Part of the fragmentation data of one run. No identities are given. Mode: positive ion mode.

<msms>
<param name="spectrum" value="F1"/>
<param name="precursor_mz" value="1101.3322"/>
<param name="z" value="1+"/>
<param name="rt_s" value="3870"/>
<mass>237.0779 238.0786 239.0745 223.0618 311.0957 163.0593 299.0630</mass>
<h>100.0 22.1 11.4 7.9 6.8 4.7 3.5</h>
</msms>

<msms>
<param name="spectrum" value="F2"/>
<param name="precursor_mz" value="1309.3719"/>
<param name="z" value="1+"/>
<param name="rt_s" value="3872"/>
<mass>1261.4039 1260.5376 1148.2601 1275.5236 1292.1959 1250.9917 1073.8340 1245.3092 355.1266 1230.6243 617.2314 578.3175 1188.0767 1180.1702</mass>
<h>100.0 22.6 18.9 18.5 14.3 11.4 11.1 10.4 9.4 8.0 7.8 7.7 7.4 7.4</h>
</msms>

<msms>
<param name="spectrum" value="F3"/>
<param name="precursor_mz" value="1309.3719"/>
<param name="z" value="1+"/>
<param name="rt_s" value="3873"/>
<mass>1260.4442 1259.4717 1274.3059 430.1757 281.1734 429.1039 503.2207 355.1611 1243.4493 446.3219 324.8727 766.7411 504.2383 1291.2391</mass>
<h>100.0 36.0 32.6 18.2 17.6 13.8 13.4 11.5 10.5 9.7 8.4 8.3 8.1 7.9</h>
</msms>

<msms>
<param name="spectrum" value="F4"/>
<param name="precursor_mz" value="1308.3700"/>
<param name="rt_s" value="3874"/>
<mass>1259.4384 1258.7622 429.1772 355.2867 503.0783 341.0370 1273.4689 1257.9490 1256.3335 492.0363 1145.9938 1290.2889 415.0088 1234.3815</mass>
<h>100.0 33.9 22.8 22.4 21.7 15.3 12.9 11.3 10.1 9.6 8.6 8.1 5.6 5.6</h>
</msms>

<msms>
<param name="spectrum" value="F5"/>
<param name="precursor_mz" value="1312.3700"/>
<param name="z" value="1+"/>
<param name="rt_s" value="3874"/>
<mass>1262.7062 1277.3242 1263.4612 1312.3539 358.2240 1276.2672 356.9642 431.4973 341.1775 503.3584 1225.2677 355.1991 1081.6963 1211.0212</mass>
<h>100.0 86.8 85.4 52.8 41.6 36.8 35.7 29.5 28.7 26.2 24.3 21.3 17.2 15.0</h>
</msms>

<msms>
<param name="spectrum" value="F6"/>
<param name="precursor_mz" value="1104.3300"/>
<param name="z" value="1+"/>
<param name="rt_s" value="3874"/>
<mass>237.0779 238.0783 239.0745 163.0602 149.0444 225.0420 240.0756 311.0972 223.0614 312.0996 313.0935</mass>
<h>100.0 37.2 37.1 8.7 4.7 4.4 4.2 4.2 3.7 3.4 3.3</h>
</msms>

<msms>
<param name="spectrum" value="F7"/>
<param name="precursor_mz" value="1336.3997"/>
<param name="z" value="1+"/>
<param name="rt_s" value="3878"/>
<mass>429.2981 430.1300 371.2231 355.1863 1274.4480 577.3400 504.1609 445.1752 341.1031 1105.3486 324.9987 446.0500 1260.3964 964.4337</mass>
<h>100.0 74.2 67.2 60.5 57.9 40.7 39.7 37.6 36.6 34.0 33.0 26.2 24.0 22.3</h>
</msms>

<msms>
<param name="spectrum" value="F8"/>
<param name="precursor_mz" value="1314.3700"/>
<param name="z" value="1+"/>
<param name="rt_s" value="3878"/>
<mass>1265.0057 1279.2097 1265.6506 1200.9462 330.3789 1137.8381 1257.1862 927.9564 431.9547 503.1083 1108.4359 1261.2518 1029.2770 1225.9978</mass>
<h>100.0 25.9 22.6 15.6 15.5 14.5 14.1 11.9 11.3 10.3 9.6 9.6 9.5 8.4</h>
</msms>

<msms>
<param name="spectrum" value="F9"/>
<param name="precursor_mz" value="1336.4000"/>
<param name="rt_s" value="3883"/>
<mass>355.1266 429.0508 503.0647 1259.2633 1273.4736 1272.8519 281.0524 341.1161 445.3127 1095.1392 324.9619 1317.4760 519.2856 754.4166</mass>
<h>100.0 87.7 55.0 41.9 34.4 19.2 18.0 17.3 13.7 11.9 11.4 11.1 10.7 10.3</h>
</msms>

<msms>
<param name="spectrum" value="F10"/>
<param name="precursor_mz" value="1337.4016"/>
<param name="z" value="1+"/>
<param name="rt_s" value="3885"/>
<mass>429.0167 1262.2889 355.1747 356.1873 430.3083 788.6649 1265.2131 1233.9469 926.0635 503.2601 1276.4443 1054.0037 491.2249 447.1244</mass>
<h>100.0 76.0 53.7 50.9 38.8 35.3 32.1 31.8 30.7 30.7 29.7 29.6 25.2 23.9</h>
</msms>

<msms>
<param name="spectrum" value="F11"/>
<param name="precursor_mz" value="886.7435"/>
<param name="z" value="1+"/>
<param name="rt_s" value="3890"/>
<mass>869.8424 851.8354 587.5697 589.6213 615.5719 575.6001 573.5692 630.5745 601.5630 868.9114 854.8462 613.5872 599.6545 629.6790</mass>
<h>100.0 53.2 48.1 34.5 33.1 26.0 22.9 20.9 19.9 19.9 16.6 16.1 10.2 8.7</h>
</msms>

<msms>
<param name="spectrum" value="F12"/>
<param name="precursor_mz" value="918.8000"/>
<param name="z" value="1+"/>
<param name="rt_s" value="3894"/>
<mass>184.0720 317.2065 636.4638 638.4772 318.2105 635.4579 637.4780 100.1117 124.9988 277.2158 278.2148 109.1008</mass>
<h>100.0 41.7 31.3 23.5 16.2 14.6 8.9 6.7 4.1 3.5 3.1 3.1</h>
</msms>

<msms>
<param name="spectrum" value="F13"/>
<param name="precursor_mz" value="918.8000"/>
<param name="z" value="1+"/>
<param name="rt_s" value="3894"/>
<mass>855.8223 900.8514 599.5753 573.5734 575.5035 601.5634 837.9402 577.5919 603.5852 638.6021 636.6030 873.7112</mass>
<h>100.0 16.6 16.4 15.2 14.3 12.9 4.7 4.7 4.3 3.8 3.7 3.6</h>
</msms>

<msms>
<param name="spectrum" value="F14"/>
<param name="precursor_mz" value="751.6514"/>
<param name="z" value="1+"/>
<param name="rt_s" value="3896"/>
<mass>649.6385 627.6757 733.6864 706.6073 695.6870 364.1852 365.3228 611.6611 391.3629 608.6731 390.2409 677.6530 610.6848 388.3820</mass>
<h>100.0 85.8 57.8 45.8 29.0 24.0 23.0 21.0 20.7 19.8 18.0 17.9 14.9 14.1</h>
</msms>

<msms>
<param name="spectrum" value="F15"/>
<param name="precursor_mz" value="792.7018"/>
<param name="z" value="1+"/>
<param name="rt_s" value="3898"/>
<mass>100.1117 184.0723 185.0758 186.0764</mass>
<h>100.0 50.3 10.2 5.1</h>
</msms>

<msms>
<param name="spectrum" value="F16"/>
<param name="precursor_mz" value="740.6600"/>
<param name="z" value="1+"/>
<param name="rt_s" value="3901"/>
<mass>599.6527 681.5560 695.6207 459.3478 723.7334 607.6364 440.4753 722.8561 625.6398 439.4107 438.4131 579.6205 441.5006 606.6619</mass>
<h>100.0 72.2 32.2 31.3 25.6 24.0 23.3 22.2 20.3 19.3 15.1 12.0 10.4 10.2</h>
</msms>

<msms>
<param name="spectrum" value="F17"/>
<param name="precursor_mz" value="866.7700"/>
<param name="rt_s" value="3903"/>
<mass>551.5726 725.7233 807.6549 593.5682 547.5695 549.6352 183.9931 681.6639 577.6128 848.7911 611.6078 579.6705 592.5412 578.6563</mass>
<h>100.0 72.1 56.7 55.4 47.4 46.9 41.3 39.7 36.9 30.9 30.2 30.0 26.4 23.7</h>
</msms>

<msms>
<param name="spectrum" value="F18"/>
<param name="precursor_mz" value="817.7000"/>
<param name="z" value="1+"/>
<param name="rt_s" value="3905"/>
<mass>184.0047 185.0145 799.7747 798.7279 186.0017</mass>
<h>100.0 21.3 15.8 13.5 4.8</h>
</msms>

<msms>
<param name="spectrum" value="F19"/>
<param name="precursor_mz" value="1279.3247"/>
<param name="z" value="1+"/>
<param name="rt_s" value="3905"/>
<mass>429.4629 1262.2943 342.0320 445.2087 371.1951 447.1014 355.1644 446.2745 519.3262 267.0305 1102.0299 667.4158 341.0871 846.7590</mass>
<h>100.0 96.4 96.1 93.3 86.5 71.5 55.2 54.4 52.9 50.6 49.2 40.6 39.3 39.2</h>
</msms>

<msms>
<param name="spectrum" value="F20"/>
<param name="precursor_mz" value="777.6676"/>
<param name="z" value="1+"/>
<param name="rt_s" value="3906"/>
<mass>184.0721 653.6007 185.0750 146.9812 385.2741 386.2740 151.1113 125.0000 186.0763 583.8668 652.6216 140.8371 333.0392 180.0439</mass>
<h>100.0 49.6 13.0 8.8 6.8 6.5 6.0 4.1 3.7 3.5 3.3 3.2 3.2 3.2</h>
</msms>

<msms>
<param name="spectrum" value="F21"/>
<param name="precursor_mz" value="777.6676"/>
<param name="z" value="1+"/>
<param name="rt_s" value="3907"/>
<mass>654.7194 653.6943 759.5664 578.5641 393.3618 392.3262 760.6848 550.6119 636.6455 652.6537 577.5875 386.2595 183.9817 385.3943</mass>
<h>100.0 84.2 26.9 24.7 18.5 18.3 18.3 15.7 11.7 11.5 9.1 8.7 8.3 8.2</h>
</msms>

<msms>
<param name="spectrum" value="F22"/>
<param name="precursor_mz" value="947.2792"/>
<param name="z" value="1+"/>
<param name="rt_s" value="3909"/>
<mass>883.8787 928.9528 665.5995 601.5894 690.6685 667.6198 602.5634 646.5867 930.0269 901.9236 618.6687 623.5701 882.8998 928.2504</mass>
<h>100.0 41.5 24.7 16.7 9.6 9.2 9.0 7.5 7.2 7.0 6.3 6.0 5.9 5.7</h>
</msms>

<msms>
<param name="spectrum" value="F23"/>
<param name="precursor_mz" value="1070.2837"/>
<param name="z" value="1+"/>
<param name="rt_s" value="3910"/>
<mass>237.0226 355.0754 311.0881 371.0882 429.1504 607.2237 459.2402 755.2545 341.0679 1052.0759 385.1513 681.2721 445.2094 280.9917</mass>
<h>100.0 18.2 16.2 13.1 12.6 9.4 8.3 8.0 7.8 7.6 7.5 7.0 6.8 6.8</h>
</msms>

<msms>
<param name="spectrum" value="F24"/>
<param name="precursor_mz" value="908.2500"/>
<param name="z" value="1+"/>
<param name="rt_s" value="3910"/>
<mass>149.0441 221.0832 225.0418 359.0269 285.0082 299.0603 341.0163 239.0936 281.0499 361.0244 355.0682 360.0272 167.0546 357.0658</mass>
<h>100.0 76.3 72.8 72.2 66.1 62.6 45.9 41.9 41.3 40.2 39.8 32.1 25.3 22.9</h>
</msms>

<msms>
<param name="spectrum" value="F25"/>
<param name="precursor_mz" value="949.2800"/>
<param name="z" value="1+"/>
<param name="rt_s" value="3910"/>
<mass>931.0399 666.6991 886.0317 665.7958 931.9535 838.9036 864.8796 888.7682 669.7268 643.7065 917.8735 668.8066 577.6401 615.6118</mass>
<h>100.0 82.1 73.3 66.3 64.1 58.0 49.4 42.4 40.8 38.8 35.8 31.5 30.0 30.0</h>
</msms>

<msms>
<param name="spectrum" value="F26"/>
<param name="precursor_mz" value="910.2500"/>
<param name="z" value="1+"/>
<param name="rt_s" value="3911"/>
<mass>357.0658 149.0440 361.0236 221.0830 355.0682 356.0684 359.0286 225.0417 343.0141 360.0268 301.0571 299.0598 239.0937 281.0497</mass>
<h>100.0 90.5 76.8 75.0 72.8 58.2 57.6 55.3 47.9 45.6 42.3 42.2 37.5 37.3</h>
</msms>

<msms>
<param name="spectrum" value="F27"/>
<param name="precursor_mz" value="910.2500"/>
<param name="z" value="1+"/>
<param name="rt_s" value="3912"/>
<mass>431.0851 430.1138 432.0785 357.0536 433.1054 429.0872 355.0862 342.9758 356.0372 358.0354 340.9730 893.0762 359.0289 341.9924</mass>
<h>100.0 52.5 51.9 48.7 43.0 41.9 29.3 26.5 25.0 17.2 15.9 13.7 12.8 11.2</h>
</msms>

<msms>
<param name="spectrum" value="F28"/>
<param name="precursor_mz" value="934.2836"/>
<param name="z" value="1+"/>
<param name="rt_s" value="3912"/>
<mass>871.0205 915.9152 916.8918 870.2225 632.6449 873.8352 606.5673 576.6212 888.8112 577.6520 578.6849 633.6371 649.6703 631.7614</mass>
<h>100.0 52.3 44.7 42.4 40.8 37.2 35.6 33.6 33.1 31.9 30.8 30.6 28.1 23.8</h>
</msms>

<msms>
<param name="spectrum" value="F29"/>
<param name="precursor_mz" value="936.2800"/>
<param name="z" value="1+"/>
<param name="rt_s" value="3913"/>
<mass>653.6207 918.8416 917.8003 655.6454 656.5573 654.7495 890.8710 335.2501 623.6410 872.8706 604.6351 635.4407 580.1755 606.5555</mass>
<h>100.0 90.4 76.6 62.3 52.8 48.1 43.1 32.8 27.1 25.3 22.3 20.5 19.3 18.4</h>
</msms>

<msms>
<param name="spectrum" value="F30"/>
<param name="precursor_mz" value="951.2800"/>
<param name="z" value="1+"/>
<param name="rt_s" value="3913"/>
<mass>934.0549 932.9672 919.9194 813.0148 669.7753 891.0295 905.9604 670.5973 408.3579 576.6844 763.5884 672.7123 780.8823 893.3817</mass>
<h>100.0 95.1 49.1 34.0 25.8 25.3 24.4 22.1 21.4 19.7 18.0 17.0 16.7 16.3</h>
</msms>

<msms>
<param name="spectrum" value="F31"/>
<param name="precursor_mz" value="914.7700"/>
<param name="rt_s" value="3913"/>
<mass>617.5819 615.6238 897.8627 601.6353 869.7903 599.6313 897.1699 879.8729 587.5688 619.6099 603.6166 613.6848 618.3409 898.4843</mass>
<h>100.0 92.7 91.9 76.8 26.6 20.3 10.8 6.3 6.0 6.0 5.5 4.9 4.8 3.9</h>
</msms>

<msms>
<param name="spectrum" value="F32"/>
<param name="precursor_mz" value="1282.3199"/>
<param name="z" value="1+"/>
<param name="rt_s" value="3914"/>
<mass>1264.2811 429.1750 342.2095 373.2684 355.1576 445.2962 357.1302 447.1470 1099.9999 1265.4890 341.0944 430.1665 1219.3959 769.7816</mass>
<h>100.0 56.6 49.4 35.1 33.9 32.7 30.3 27.9 26.9 26.8 25.0 24.7 22.6 21.6</h>
</msms>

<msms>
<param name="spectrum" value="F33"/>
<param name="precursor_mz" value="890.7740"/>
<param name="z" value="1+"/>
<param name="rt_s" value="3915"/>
<mass>591.5615 873.8386 617.5707 589.5121 575.5551 603.6066 855.8098 577.5864 845.8527 593.5879 831.7097 616.6077 576.5706 563.5718</mass>
<h>100.0 76.6 75.0 67.4 52.7 50.6 40.4 40.1 30.1 27.1 25.6 25.2 21.8 21.4</h>
</msms>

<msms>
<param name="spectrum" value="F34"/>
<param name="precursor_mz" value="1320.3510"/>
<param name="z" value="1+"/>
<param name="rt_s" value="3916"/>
<mass>1303.4180 1261.2614 1276.7219 1138.1615 1304.2264 836.8169 1242.9581 1285.5933 694.4243 1076.9578 1234.2965 1186.4073 709.3590 1150.1852</mass>
<h>100.0 49.3 29.8 28.5 25.5 24.7 24.1 21.4 20.6 20.4 20.3 20.1 18.2 17.7</h>
</msms>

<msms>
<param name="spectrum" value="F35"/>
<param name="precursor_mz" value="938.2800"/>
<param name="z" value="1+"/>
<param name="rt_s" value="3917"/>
<mass>920.7086 919.9171 306.0314 878.8336 653.8535 639.3733 835.7659 819.8420 307.0819 640.5177 901.6917 837.4824 654.8325 678.4939</mass>
<h>100.0 72.1 44.7 35.0 21.4 20.8 18.3 16.7 15.8 13.1 12.6 12.0 11.7 10.9</h>
</msms>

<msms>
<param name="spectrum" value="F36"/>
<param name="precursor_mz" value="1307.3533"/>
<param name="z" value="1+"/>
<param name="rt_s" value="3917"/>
<mass>430.2108 1289.6785 429.0744 1103.2097 1133.5269 355.0148 922.7051 1161.9083 372.0975 813.9388 1046.8531 281.0471 831.9250 475.1998</mass>
<h>100.0 91.7 71.3 59.9 59.6 58.8 54.5 53.1 45.8 44.3 40.1 39.4 35.7 34.4</h>
</msms>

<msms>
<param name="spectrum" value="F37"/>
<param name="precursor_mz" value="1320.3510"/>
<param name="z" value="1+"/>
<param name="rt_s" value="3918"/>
<mass>1038.1343 623.8567 693.6121 455.1558 1302.5237 1285.3142 1013.0349 1259.7207 904.6140 1213.2136 1104.2439 1276.4104 1202.0377 520.5831</mass>
<h>100.0 93.6 88.5 82.6 74.5 68.5 67.8 67.7 64.3 59.2 57.9 56.7 49.6 48.7</h>
</msms>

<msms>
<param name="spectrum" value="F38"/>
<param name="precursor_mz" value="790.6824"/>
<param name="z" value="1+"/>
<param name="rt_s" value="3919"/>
<mass>605.5935 183.9796 649.6033 773.7164 772.7717 184.9994 747.5786 492.5223 601.7115</mass>
<h>100.0 80.9 12.5 12.2 8.2 6.6 3.8 3.6 3.2</h>
</msms>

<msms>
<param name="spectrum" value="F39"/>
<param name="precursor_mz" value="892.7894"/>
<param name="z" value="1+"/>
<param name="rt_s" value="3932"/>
<mass>184.0721 274.2138 317.2049 637.4703 611.4645 124.9996 95.0850 319.2243 628.4932 109.1012 135.1161 402.8527</mass>
<h>100.0 9.3 8.4 8.3 7.8 6.6 5.9 4.4 4.2 4.1 3.2 3.2</h>
</msms>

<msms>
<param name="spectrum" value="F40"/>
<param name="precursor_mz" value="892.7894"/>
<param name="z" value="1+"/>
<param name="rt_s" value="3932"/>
<mass>577.5822 619.5598 575.5239 593.6172 637.5431 591.6244 829.7642 618.6124 579.6754 611.6622 578.5482 603.5774 573.5558 875.8492</mass>
<h>100.0 95.1 95.0 68.4 65.3 56.1 54.5 47.0 46.9 46.5 43.3 40.9 39.1 34.0</h>
</msms>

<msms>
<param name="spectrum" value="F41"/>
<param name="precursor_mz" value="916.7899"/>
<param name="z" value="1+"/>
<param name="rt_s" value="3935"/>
<mass>871.7411 617.5754 615.5643 589.5271 899.8529 603.6089 577.6038 616.5763 575.5501 601.5751 591.5347 881.7648 619.5718 618.5894</mass>
<h>100.0 54.1 47.6 31.4 28.9 26.8 14.6 12.9 10.6 10.5 10.1 9.5 9.2 7.6</h>
</msms>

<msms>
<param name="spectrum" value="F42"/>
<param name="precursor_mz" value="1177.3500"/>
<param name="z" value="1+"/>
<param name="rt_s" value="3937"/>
<mass>237.0779 238.0785 239.0741 223.0623 163.0597 311.0973 225.0423 149.0443</mass>
<h>100.0 33.5 19.3 7.5 6.4 6.1 3.7 3.3</h>
</msms>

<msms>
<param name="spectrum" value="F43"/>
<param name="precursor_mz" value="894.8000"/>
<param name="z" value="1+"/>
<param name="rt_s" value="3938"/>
<mass>184.0721 317.2069 637.4761 611.4609 638.4781 575.4999 613.4771 612.4647 319.2230 577.5132 549.4841 293.2069 639.4937 318.2114</mass>
<h>100.0 33.8 25.2 21.1 13.4 12.6 11.8 11.7 9.8 9.4 6.4 6.2 5.7 5.5</h>
</msms>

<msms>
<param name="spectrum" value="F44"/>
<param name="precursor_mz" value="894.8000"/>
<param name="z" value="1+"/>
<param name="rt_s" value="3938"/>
<mass>577.5649 575.5415 894.7905 549.5388 831.8018 551.5679 611.4927 637.5306 613.5135 593.5381 639.5436 638.5361 876.8372 612.5566</mass>
<h>100.0 87.7 65.8 45.7 34.8 32.7 7.4 7.1 6.4 5.6 5.5 5.1 5.1 4.7</h>
</msms>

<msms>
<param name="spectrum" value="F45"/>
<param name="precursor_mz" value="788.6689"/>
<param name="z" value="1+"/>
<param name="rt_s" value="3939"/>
<mass>772.7469 184.0295 600.5917 492.4868 491.4639 602.5905 490.4745 771.7958 494.4799 599.5555 754.7324 489.4700 574.5643 493.4875</mass>
<h>100.0 30.2 25.1 24.6 17.7 16.6 16.3 14.4 10.3 10.0 9.8 9.7 7.8 7.5</h>
</msms>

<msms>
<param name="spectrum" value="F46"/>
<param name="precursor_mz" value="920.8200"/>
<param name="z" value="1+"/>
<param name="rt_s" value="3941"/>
<mass>184.0721 638.4791 317.2060 305.2454 637.4788 319.2228 303.2310 640.4905 306.2488 639.4981 320.2269 318.2115 577.5178 304.2357</mass>
<h>100.0 55.0 26.4 26.1 25.5 25.1 19.9 19.7 13.4 12.1 11.8 10.0 7.1 7.1</h>
</msms>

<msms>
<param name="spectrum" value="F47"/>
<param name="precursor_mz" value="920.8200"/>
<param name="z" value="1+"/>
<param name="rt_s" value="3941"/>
<mass>857.8317 575.5741 601.5496 577.5865 603.5583 902.8303 839.9160 638.5935 640.6309 619.5906 637.6431 576.6694 875.9043 838.7931</mass>
<h>100.0 76.6 71.0 47.7 38.2 15.8 10.6 7.9 6.2 5.4 4.8 4.8 4.3 4.3</h>
</msms>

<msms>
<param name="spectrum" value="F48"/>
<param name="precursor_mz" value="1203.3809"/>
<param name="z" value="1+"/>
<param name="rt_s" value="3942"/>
<mass>901.6399 844.0175 683.2847 991.0730 1114.9574 1055.8713 921.6375 1126.4662 966.7726 1161.6494 551.4230 1127.4406 907.7778 1186.2186</mass>
<h>100.0 93.8 70.5 65.3 60.3 60.2 53.0 51.9 50.2 47.9 46.8 46.0 46.0 44.5</h>
</msms>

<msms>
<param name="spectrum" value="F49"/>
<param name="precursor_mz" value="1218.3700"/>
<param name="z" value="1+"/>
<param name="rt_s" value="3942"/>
<mass>882.5691 1158.5588 1201.1425 899.4127 1160.3245 585.3488 777.5201 1031.9020 618.1786 656.3571 1093.4122 1006.1053 728.7830 928.8385</mass>
<h>100.0 62.5 59.7 56.4 54.5 53.9 47.8 47.0 35.3 34.9 33.3 31.7 30.9 29.4</h>
</msms>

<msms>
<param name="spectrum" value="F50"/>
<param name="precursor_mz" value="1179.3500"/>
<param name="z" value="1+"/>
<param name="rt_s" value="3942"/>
<mass>237.0779 238.0785 239.0744 240.0761 223.0620 163.0602 313.0897 311.0961 225.0580 312.0948</mass>
<h>100.0 45.7 39.6 9.0 6.9 4.9 4.1 3.8 3.5 3.1</h>
</msms>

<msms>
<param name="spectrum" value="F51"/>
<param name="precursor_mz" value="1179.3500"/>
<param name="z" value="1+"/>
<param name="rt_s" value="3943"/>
<mass>1130.3591 1129.6753 1128.7681 908.2388</mass>
<h>100.0 18.1 6.8 3.1</h>
</msms>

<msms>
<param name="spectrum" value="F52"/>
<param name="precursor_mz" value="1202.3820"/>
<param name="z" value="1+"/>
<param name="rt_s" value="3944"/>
<mass>1126.2710 1185.0671 1168.0286 1153.1199 1125.0601 1127.2465 904.5480 607.2896 1104.0792 1097.7533 1129.2251 917.8081 1186.1403 858.5494</mass>
<h>100.0 69.0 31.9 21.0 19.4 16.1 15.6 14.6 13.2 12.8 12.7 12.1 12.1 11.7</h>
</msms>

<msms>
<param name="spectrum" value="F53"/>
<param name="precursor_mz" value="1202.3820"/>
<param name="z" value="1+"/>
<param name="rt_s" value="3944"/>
<mass>1125.5325 1173.1476 835.2186 341.2601 1143.4749 1142.4420 806.8309 1114.4779 845.8278 895.8995 920.0540 1128.5883 1185.3203 1184.0199</mass>
<h>100.0 29.1 28.9 28.3 24.1 22.6 21.6 21.4 19.2 18.7 18.6 18.0 17.9 16.4</h>
</msms>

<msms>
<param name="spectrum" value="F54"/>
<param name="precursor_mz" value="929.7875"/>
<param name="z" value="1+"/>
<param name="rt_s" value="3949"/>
<mass>911.9824 869.7539 897.8568 631.4655 870.6512 871.8881 893.8483 810.7911 630.5209 884.9447 911.3457 603.7257 645.5371 603.0022</mass>
<h>100.0 86.2 63.9 48.4 43.9 32.9 31.9 29.4 23.4 20.8 20.2 17.5 17.0 16.4</h>
</msms>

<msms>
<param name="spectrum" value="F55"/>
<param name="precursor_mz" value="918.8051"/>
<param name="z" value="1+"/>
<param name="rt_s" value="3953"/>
<mass>873.7839 617.5477 591.4995 575.5460 619.6569 855.9099 603.6169 601.6454 616.5092 873.0289 593.6809 577.6464 900.9578 590.5807</mass>
<h>100.0 60.0 58.9 48.3 32.0 26.9 26.4 23.8 18.9 15.1 14.6 13.5 11.9 9.8</h>
</msms>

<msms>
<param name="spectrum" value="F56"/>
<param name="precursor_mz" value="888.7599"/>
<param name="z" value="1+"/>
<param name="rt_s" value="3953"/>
<mass>871.8160 589.5312 615.5320 853.7948 575.5717 601.5793 591.5743 617.5232 603.5807 856.7703 870.7349 577.6628 573.5079 829.7073</mass>
<h>100.0 67.2 43.2 42.5 41.8 38.9 30.6 27.7 15.0 13.5 9.6 8.6 7.4 3.9</h>
</msms>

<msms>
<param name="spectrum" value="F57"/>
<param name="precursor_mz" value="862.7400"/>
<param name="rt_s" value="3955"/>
<mass>845.7874 589.5229 827.8048 549.5390 575.5669 563.5328 591.5557 577.5549 617.5775 844.8075 803.6675 551.5702 677.6355 775.6664</mass>
<h>100.0 98.7 35.8 33.9 26.5 26.1 24.3 23.9 17.3 14.0 8.6 8.5 6.6 6.3</h>
</msms>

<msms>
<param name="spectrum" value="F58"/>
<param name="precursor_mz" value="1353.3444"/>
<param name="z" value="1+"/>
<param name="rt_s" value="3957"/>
<mass>355.1600 371.2023 445.1793 341.1089 1335.2269 430.1175 1295.3068 356.2504 1300.0947 429.2469 838.5164 1074.0293 1091.9873 1066.8275</mass>
<h>100.0 56.2 51.8 47.9 37.4 27.3 23.8 21.4 19.7 18.9 18.9 17.9 17.9 17.0</h>
</msms>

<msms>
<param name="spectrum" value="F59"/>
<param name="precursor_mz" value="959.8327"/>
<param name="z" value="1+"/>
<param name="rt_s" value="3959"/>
<mass>941.9069 896.8676 899.9448 914.9465 874.8015 921.9418 942.9226 632.5852 677.6019 840.8810 923.9369 901.8719 927.8173 603.5890</mass>
<h>100.0 89.1 66.1 52.0 42.3 40.5 35.7 31.2 26.9 23.2 22.4 20.8 17.7 17.3</h>
</msms>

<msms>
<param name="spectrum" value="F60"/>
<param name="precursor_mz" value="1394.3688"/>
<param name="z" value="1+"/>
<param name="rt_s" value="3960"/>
<mass>1333.3298 1335.4242 1377.5453 1352.0958 1349.2134 688.8667 885.6412 787.7806 1165.1354 1138.6421 1110.7428 600.6665 821.8887 1203.1327</mass>
<h>100.0 84.4 61.3 42.9 40.0 35.4 31.8 27.4 27.4 26.3 20.7 20.6 19.3 18.7</h>
</msms>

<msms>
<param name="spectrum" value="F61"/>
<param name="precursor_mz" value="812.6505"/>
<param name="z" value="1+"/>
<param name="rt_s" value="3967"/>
<mass>627.5985 795.7046 197.0811 753.6713 184.0021 794.8811 467.4917 777.7281 535.3199 671.6752 714.6476 752.7406 754.6538 207.9572</mass>
<h>100.0 77.4 16.8 11.6 10.5 9.2 7.5 7.0 6.7 6.5 4.8 4.7 4.2 3.9</h>
</msms>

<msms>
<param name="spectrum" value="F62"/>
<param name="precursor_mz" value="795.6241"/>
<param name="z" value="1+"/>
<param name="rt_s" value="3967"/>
<mass>196.9978 763.6429 777.6278 599.6105 713.6161 764.6829 585.6844 611.5806 699.6462 237.0642 543.5301 645.5801 603.5100 577.4744</mass>
<h>100.0 48.6 47.5 25.1 19.7 15.8 15.6 13.9 12.8 12.2 11.9 11.6 10.9 9.9</h>
</msms>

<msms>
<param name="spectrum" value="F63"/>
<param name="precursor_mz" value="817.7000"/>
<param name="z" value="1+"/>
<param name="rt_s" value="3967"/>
<mass>184.0722 185.0758 186.0765 124.9991</mass>
<h>100.0 17.3 5.6 3.5</h>
</msms>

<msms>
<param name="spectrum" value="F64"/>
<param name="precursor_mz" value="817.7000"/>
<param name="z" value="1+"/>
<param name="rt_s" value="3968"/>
<mass>184.0182 799.8549 184.9965 798.7628 185.9936</mass>
<h>100.0 17.5 17.1 15.1 3.7</h>
</msms>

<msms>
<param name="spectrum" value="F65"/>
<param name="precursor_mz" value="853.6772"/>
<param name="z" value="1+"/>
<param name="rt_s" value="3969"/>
<mass>184.0722 712.6264 185.0755 164.0063 690.6470 794.5948 758.8917 484.5721 120.9655 799.6968 326.8630 763.9809 216.0479 347.3298</mass>
<h>100.0 20.2 11.5 10.4 8.7 7.7 6.6 6.3 5.6 5.4 5.2 5.1 5.0 5.0</h>
</msms>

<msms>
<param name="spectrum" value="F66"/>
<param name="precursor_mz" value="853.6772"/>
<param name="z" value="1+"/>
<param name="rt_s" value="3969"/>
<mass>712.7684 794.7472 810.7673 597.5929 835.9303 836.8705 711.7913 184.0434 795.9738 577.6347 834.9340 809.8864 793.8086 713.7753</mass>
<h>100.0 70.8 22.4 14.5 14.3 8.8 8.5 8.0 7.0 6.3 4.6 4.6 3.9 3.6</h>
</msms>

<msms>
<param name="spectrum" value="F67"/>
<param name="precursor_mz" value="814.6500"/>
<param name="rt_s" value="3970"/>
<mass>797.7476 575.5594 183.9936 573.5059 599.5432 796.8574 629.5784 517.5645 547.5897 519.4852 779.7543 569.6599 521.5485 543.5535</mass>
<h>100.0 62.5 59.1 26.3 22.7 22.7 20.6 16.4 14.6 12.9 11.2 10.3 10.1 7.9</h>
</msms>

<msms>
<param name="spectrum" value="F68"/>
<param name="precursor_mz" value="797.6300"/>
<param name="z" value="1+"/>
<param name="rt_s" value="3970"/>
<mass>797.6312 197.0796 184.0722 198.0829 196.0719 109.1006 95.0851 199.0842 123.1164 149.1318 235.0954 135.1162 264.2672</mass>
<h>100.0 69.5 31.6 22.7 5.1 4.5 3.5 3.1 2.7 2.7 2.2 2.2 2.2</h>
</msms>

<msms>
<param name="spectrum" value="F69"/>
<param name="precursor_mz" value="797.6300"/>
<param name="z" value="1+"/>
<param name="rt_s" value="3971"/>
<mass>197.0690 765.7192 198.0363 738.6935 779.7526 764.7222 600.6694 715.6479 656.6718 766.7100 714.6385 184.0388 599.5808 601.6682</mass>
<h>100.0 37.3 34.7 31.6 26.4 21.4 17.3 15.8 15.2 15.2 14.7 13.4 13.3 11.8</h>
</msms>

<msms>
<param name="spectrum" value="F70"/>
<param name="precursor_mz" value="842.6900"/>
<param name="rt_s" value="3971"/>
<mass>184.0863 825.8297 797.7476 197.1467 657.7293 824.9564 547.6156 198.0618 779.7769 757.7188 599.6558 546.6794 602.6047 600.6016</mass>
<h>100.0 84.6 46.8 32.6 30.5 26.0 16.6 13.8 12.5 11.5 10.9 10.6 10.6 10.5</h>
</msms>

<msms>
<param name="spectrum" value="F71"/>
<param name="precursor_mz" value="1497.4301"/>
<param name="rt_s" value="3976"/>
<mass>897.6305 896.5767 600.6017 1014.7876 900.0118 791.6858 946.7893 1365.5002 922.6809 878.5973 900.8180 1217.7148 879.8057 598.2732</mass>
<h>100.0 56.6 43.7 38.2 30.3 28.3 24.5 24.0 23.6 22.4 22.4 22.3 20.8 20.7</h>
</msms>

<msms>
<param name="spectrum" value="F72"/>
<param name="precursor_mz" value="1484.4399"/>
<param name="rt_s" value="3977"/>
<mass>883.6151 1424.5831 875.6453 1214.9152 829.9697 837.8724 1426.5737 1208.5110 889.5115 879.4236 1092.8846 1385.3223 1394.7225 1251.5299</mass>
<h>100.0 68.7 59.8 49.3 44.7 38.5 29.8 21.7 20.0 19.9 17.8 16.5 13.5 12.6</h>
</msms>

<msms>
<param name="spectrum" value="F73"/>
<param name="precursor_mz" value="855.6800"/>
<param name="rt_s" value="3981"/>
<mass>837.8341 714.7400 796.6390 599.5599 838.8240 797.7386 795.6984 577.5048 573.5175 692.8594 770.7429 836.8949 672.7758 820.0056</mass>
<h>100.0 93.9 79.9 46.9 35.8 32.9 19.4 17.5 14.6 13.9 12.5 11.4 10.6 9.8</h>
</msms>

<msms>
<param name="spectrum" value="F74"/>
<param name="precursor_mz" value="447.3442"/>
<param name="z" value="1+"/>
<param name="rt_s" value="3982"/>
<mass>289.0677 141.0453 307.1355 99.1200 148.9608 287.9061 431.0850</mass>
<h>100.0 60.9 31.5 14.4 5.1 3.8 3.8</h>
</msms>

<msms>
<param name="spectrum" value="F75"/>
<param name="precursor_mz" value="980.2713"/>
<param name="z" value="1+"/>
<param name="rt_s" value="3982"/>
<mass>359.0268 299.0602 149.0440 355.0679 221.0831 281.0497 225.0416 341.0159 415.0345 239.0936 285.0080 344.9745 429.0870 167.0545</mass>
<h>100.0 94.4 84.9 84.9 81.8 77.5 63.9 62.4 40.4 36.1 33.6 26.2 20.8 17.4</h>
</msms>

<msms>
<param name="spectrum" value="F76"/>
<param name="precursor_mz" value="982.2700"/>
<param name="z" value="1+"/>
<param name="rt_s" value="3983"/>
<mass>149.0440 299.0602 221.0827 359.0264 355.0681 225.0413 281.0498 341.0159 239.0938 285.0083 360.0272 361.0242 356.0685 300.0601</mass>
<h>100.0 100.0 90.3 89.6 75.1 75.1 72.0 60.6 48.9 43.8 43.1 42.9 36.4 35.7</h>
</msms>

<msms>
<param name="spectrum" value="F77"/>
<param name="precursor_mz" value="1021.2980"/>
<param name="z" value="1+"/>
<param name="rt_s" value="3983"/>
<mass>1002.9242 630.6599 1003.9902 658.6312 901.9783 654.6622 656.6179 944.7980 698.7076 945.6639 659.5947 665.7331 959.0520 976.1445</mass>
<h>100.0 58.3 56.4 41.7 35.6 28.8 27.3 24.3 24.0 23.6 21.5 21.0 20.6 19.6</h>
</msms>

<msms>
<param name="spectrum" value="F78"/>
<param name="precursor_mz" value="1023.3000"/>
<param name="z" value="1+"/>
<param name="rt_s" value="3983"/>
<mass>1005.9515 963.2197 1004.8287 946.6195 978.0607 615.5809 837.7714 855.6522 623.5450 868.9780 934.7385 567.8751 962.2581 986.6526</mass>
<h>100.0 80.7 57.9 57.0 50.5 44.8 40.7 38.7 31.5 31.0 29.6 28.8 26.3 25.3</h>
</msms>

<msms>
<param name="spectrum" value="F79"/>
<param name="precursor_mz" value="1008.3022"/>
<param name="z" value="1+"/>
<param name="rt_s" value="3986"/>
<mass>990.0421 991.1027 976.9965 962.9469 429.1028 503.1147 974.1594 949.9888 355.0654 966.8510 927.4845 947.6642 948.6722 725.7306</mass>
<h>100.0 28.9 18.5 17.6 17.6 17.2 15.7 14.7 13.4 11.4 10.9 10.9 10.6 10.5</h>
</msms>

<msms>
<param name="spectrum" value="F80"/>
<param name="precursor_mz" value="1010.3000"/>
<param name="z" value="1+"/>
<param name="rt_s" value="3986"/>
<mass>992.0300 993.1335 950.6619 978.8286 977.2307 601.8235 664.0452 894.0531 722.6520 823.6127 677.8769 947.0615 994.2246 439.4842</mass>
<h>100.0 75.8 33.2 31.8 26.7 24.6 22.2 20.6 18.6 18.3 17.3 16.8 15.5 15.0</h>
</msms>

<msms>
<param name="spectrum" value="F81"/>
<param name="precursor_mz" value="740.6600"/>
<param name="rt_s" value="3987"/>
<mass>579.5898 466.4478 467.4453 578.5922 440.4337 441.4305 465.4623 723.7352 551.5615 439.4726 550.5858 607.6508 468.4539 577.6327</mass>
<h>100.0 69.4 68.0 42.0 39.3 31.3 23.9 23.5 21.2 19.6 12.2 10.6 10.6 9.3</h>
</msms>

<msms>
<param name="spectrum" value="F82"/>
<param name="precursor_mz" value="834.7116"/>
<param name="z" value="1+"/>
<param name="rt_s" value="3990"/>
<mass>575.5402 549.5404 603.5907 577.5431 817.7983 561.5387 576.2053 774.6403</mass>
<h>100.0 48.3 26.5 14.8 6.5 5.5 3.9 3.7</h>
</msms>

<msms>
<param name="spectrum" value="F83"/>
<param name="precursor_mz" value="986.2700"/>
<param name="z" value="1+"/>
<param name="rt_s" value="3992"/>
<mass>149.0438 221.0828 357.0661 301.0573 299.0594 361.0225 225.0423 223.0793 281.0501 358.0630 343.0132 283.0468 300.0608 282.0513</mass>
<h>100.0 57.5 56.4 49.6 48.7 42.8 37.2 36.2 36.2 35.8 35.0 34.3 31.5 29.0</h>
</msms>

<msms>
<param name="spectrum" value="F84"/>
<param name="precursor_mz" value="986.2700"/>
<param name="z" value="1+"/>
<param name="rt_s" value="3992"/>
<mass>431.0785 283.1055 507.1063 433.1558 432.1562 505.1990 506.1461 281.0584 343.0216 282.0816 430.0779 284.0169 508.1182 429.1830</mass>
<h>100.0 72.8 69.9 59.6 52.9 45.2 43.0 41.8 40.0 38.9 35.3 30.6 30.4 27.7</h>
</msms>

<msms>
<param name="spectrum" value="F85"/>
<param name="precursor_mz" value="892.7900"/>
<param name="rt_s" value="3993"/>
<mass>875.7632 597.5593 619.5825 595.5496 593.5785 591.5763 592.5786 618.5736 577.5792 857.7781 605.6016 579.5835 604.6316 578.5718</mass>
<h>100.0 35.4 26.8 22.4 22.0 18.4 15.1 14.1 12.8 8.6 8.1 5.1 4.6 4.5</h>
</msms>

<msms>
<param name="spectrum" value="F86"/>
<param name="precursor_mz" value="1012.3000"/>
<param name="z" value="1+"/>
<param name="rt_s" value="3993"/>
<mass>994.0052 994.9585 980.4302 925.0857 953.9835 950.0350 976.0513 951.1418 927.0377 794.0342 850.7689 605.8921 954.7628 1004.0721</mass>
<h>100.0 88.0 51.2 35.3 29.5 24.0 20.9 18.2 16.8 15.1 15.1 13.9 13.9 13.7</h>
</msms>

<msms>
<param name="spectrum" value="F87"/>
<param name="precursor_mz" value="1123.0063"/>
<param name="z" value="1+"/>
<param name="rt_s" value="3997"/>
<mass>1105.1267 1061.2667 1065.1414 838.9425 1063.1328 1077.2800 1088.2704 546.3690 1095.0635 450.6788 1113.9983 1064.0996 1096.0690 995.3140</mass>
<h>100.0 31.9 31.8 24.8 24.3 21.7 21.7 20.2 19.3 18.3 15.5 13.2 13.1 12.4</h>
</msms>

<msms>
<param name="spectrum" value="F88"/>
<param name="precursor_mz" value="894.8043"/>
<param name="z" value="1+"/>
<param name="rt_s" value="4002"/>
<mass>877.8073 577.5731 597.5290 621.6600 599.5654 598.5476 595.5575 578.5858 620.5837 596.5678 579.5980 859.7661 639.5271 613.5957</mass>
<h>100.0 42.8 21.5 20.6 20.4 15.7 13.2 12.5 12.5 12.3 11.5 10.2 10.2 10.2</h>
</msms>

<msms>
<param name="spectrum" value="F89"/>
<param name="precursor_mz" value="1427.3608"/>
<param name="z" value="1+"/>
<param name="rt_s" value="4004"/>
<mass>851.5741 577.6151 854.0253 1171.8346 1369.7185 485.6826 833.2179 578.7917 727.4603 850.7057 805.7312 1411.9816 1370.9913</mass>
<h>100.0 17.2 14.3 10.3 7.5 7.2 6.3 5.9 5.7 5.0 4.3 3.6 3.1</h>
</msms>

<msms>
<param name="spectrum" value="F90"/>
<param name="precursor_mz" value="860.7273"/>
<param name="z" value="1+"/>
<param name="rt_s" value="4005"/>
<mass>575.5809 601.5990 603.6116 843.8044 604.5834 825.7567 578.6163 577.6019 587.5005 842.9182 561.5770 573.5964</mass>
<h>100.0 37.0 24.9 20.8 13.4 11.8 11.1 6.0 5.4 4.6 3.5 3.0</h>
</msms>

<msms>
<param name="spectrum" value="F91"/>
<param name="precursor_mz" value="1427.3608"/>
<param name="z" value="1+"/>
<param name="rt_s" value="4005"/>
<mass>852.6259 849.7032 880.5654 728.7438 1383.5167 636.8375 1368.2543 850.5054 372.1114 1368.9401 1158.8481</mass>
<h>100.0 95.9 52.1 45.2 38.4 35.7 30.3 23.7 23.1 18.6 10.5</h>
</msms>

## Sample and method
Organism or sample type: Mus musculus
Mass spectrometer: LTQ Orbitrap Velos
Method: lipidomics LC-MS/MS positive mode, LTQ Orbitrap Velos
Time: 2 days
Material: lung
Dataset: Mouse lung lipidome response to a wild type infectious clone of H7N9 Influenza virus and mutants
